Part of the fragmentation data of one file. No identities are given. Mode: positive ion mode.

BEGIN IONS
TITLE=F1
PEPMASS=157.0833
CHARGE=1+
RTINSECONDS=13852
44.050 27
51.938 11
52.947 9
56.941 7
65.939 26
67.003 29
72.986 18
83.929 81
84.936 28
86.058 24
96.938 100
97.943 15
106.998 54
116.976 35
120.953 54
128.060 35
END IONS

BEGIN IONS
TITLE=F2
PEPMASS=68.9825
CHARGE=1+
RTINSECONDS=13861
41.038 21
42.035 100
42.055 6
46.848 5
65.965 44
END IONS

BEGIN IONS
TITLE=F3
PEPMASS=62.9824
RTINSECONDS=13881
62.928 100
62.953 3
63.024 82
63.047 9
END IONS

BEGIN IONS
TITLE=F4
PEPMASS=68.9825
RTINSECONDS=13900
41.038 92
42.033 100
END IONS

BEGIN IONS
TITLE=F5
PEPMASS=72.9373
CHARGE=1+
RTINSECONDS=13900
44.992 12
55.935 73
72.937 100
END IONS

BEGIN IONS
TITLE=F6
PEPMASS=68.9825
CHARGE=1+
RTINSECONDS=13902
42.034 100
53.939 23
END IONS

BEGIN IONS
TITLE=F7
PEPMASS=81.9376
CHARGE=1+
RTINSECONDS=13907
40.985 39
49.988 77
54.033 46
55.934 27
67.041 100
67.952 92
80.048 31
END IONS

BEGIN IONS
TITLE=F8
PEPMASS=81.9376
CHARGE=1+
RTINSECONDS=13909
40.987 100
79.942 79
END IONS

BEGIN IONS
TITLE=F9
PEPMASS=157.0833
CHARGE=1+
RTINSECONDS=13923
46.029 57
52.947 50
56.964 28
57.070 7
72.987 74
83.930 100
86.056 23
96.938 99
109.966 23
116.972 27
END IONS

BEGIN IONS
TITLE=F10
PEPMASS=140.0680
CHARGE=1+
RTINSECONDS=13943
51.940 20
54.947 100
57.046 21
60.986 13
67.935 8
68.942 12
81.054 31
83.933 17
95.971 8
96.077 53
121.951 93
140.069 15
END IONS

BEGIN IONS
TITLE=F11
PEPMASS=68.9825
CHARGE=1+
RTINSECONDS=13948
40.494 60
40.992 29
42.034 100
65.965 40
68.982 15
END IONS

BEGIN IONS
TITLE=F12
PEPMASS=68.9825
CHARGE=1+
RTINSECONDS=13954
40.987 71
42.035 100
65.965 23
END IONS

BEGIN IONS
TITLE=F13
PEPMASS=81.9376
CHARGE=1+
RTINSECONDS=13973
41.038 48
54.034 100
79.940 28
END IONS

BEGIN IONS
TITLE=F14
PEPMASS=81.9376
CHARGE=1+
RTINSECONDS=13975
41.040 23
53.939 15
55.018 100
END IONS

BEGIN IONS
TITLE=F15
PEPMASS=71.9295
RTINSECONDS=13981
42.034 71
44.050 89
55.934 37
55.957 10
56.049 39
57.057 100
70.065 29
71.928 34
END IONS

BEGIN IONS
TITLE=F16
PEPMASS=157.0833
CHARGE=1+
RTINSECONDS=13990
44.991 36
51.942 88
51.969 5
52.948 100
70.940 67
78.985 51
83.931 48
84.940 45
84.985 10
87.941 66
120.953 9
138.959 22
END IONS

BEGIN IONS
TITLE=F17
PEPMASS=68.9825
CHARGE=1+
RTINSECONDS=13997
51.989 100
END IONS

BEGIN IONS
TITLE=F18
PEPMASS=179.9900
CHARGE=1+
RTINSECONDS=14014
120.953 100
121.892 6
132.042 7
133.896 15
138.963 84
152.071 7
END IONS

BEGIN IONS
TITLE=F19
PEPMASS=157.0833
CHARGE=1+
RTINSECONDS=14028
51.941 42
52.948 34
55.054 100
55.933 26
56.962 16
66.952 61
72.935 60
73.940 67
82.977 38
83.929 93
96.937 85
99.943 30
100.930 61
102.953 68
102.980 4
111.014 97
120.953 22
END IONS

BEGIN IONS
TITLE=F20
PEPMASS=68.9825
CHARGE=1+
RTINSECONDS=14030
41.038 100
42.033 51
51.985 79
55.934 20
65.964 50
END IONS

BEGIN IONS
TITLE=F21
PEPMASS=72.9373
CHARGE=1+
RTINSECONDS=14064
44.992 14
55.934 71
72.937 100
END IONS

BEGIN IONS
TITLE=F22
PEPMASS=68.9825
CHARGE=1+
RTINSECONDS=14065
41.038 12
42.034 100
END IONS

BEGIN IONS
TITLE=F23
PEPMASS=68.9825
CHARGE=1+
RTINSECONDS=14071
40.986 18
41.038 45
42.034 8
42.042 4
54.034 100
54.064 5
55.934 19
58.465 30
65.965 8
END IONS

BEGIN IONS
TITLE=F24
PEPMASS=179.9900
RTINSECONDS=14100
54.035 17
60.986 18
120.952 100
138.963 66
END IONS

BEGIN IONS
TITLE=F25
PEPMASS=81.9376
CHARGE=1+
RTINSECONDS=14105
40.989 7
41.038 100
62.983 47
END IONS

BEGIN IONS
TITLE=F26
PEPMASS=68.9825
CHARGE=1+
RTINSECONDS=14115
55.934 100
68.986 42
END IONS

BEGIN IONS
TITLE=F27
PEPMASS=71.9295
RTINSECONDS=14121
42.033 62
44.049 100
55.935 39
55.955 18
56.049 28
57.057 39
70.063 12
71.930 52
END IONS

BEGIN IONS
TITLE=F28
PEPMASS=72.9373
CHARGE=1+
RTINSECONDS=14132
44.992 10
55.935 74
72.938 100
END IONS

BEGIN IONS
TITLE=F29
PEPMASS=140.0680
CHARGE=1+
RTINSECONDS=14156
51.939 14
53.938 7
54.947 70
66.946 5
67.935 11
70.940 16
81.055 19
83.929 36
95.973 28
96.079 100
97.942 9
108.959 14
112.110 5
END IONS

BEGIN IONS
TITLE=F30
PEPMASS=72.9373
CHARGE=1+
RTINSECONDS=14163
44.993 14
45.034 7
55.935 80
72.937 100
END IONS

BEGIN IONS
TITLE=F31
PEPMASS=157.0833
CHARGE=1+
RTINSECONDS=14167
51.940 13
52.947 100
56.941 14
70.958 26
72.983 10
83.928 11
84.962 5
94.959 25
96.937 44
112.111 6
116.974 8
138.959 30
139.057 27
139.088 11
END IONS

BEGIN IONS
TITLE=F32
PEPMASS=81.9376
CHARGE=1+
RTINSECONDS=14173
55.041 37
60.988 100
77.037 28
79.054 56
END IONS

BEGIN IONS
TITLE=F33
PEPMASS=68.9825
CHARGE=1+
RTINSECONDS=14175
41.038 62
42.035 81
65.964 100
68.984 18
END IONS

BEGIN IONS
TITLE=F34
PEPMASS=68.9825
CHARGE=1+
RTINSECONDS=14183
40.018 18
40.494 30
41.002 8
41.038 16
42.034 100
65.966 18
END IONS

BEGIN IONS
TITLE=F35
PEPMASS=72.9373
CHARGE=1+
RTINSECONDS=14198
44.993 13
45.034 4
55.935 94
55.955 6
72.937 100
END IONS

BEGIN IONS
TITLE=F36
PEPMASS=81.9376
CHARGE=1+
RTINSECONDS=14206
40.987 61
43.018 43
67.043 100
67.079 5
67.952 23
END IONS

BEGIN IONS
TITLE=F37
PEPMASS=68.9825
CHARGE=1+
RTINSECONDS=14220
40.655 6
42.034 100
56.965 30
65.965 68
END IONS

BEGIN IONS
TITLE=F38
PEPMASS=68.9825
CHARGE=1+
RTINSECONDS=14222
42.035 100
42.060 10
END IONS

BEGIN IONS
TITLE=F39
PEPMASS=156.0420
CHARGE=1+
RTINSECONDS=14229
51.938 34
55.945 78
83.047 12
83.072 100
END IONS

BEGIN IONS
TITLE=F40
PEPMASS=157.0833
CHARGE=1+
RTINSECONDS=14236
51.939 67
52.053 4
56.943 80
56.968 4
69.933 46
70.954 24
72.986 49
83.929 75
84.929 16
90.999 62
96.939 82
116.979 40
117.147 6
138.966 100
END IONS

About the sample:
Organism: Homo sapiens
Instrument: 6545 Q-TOF LC/MS
Study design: The study tests how chromatographic conditions affect compound identification in untargeted metabolomics of human samples. HILIC and reversed-phase LC were compared while varying injection volume, sample dilution, gradient length and iterative acquisition.
Dataset: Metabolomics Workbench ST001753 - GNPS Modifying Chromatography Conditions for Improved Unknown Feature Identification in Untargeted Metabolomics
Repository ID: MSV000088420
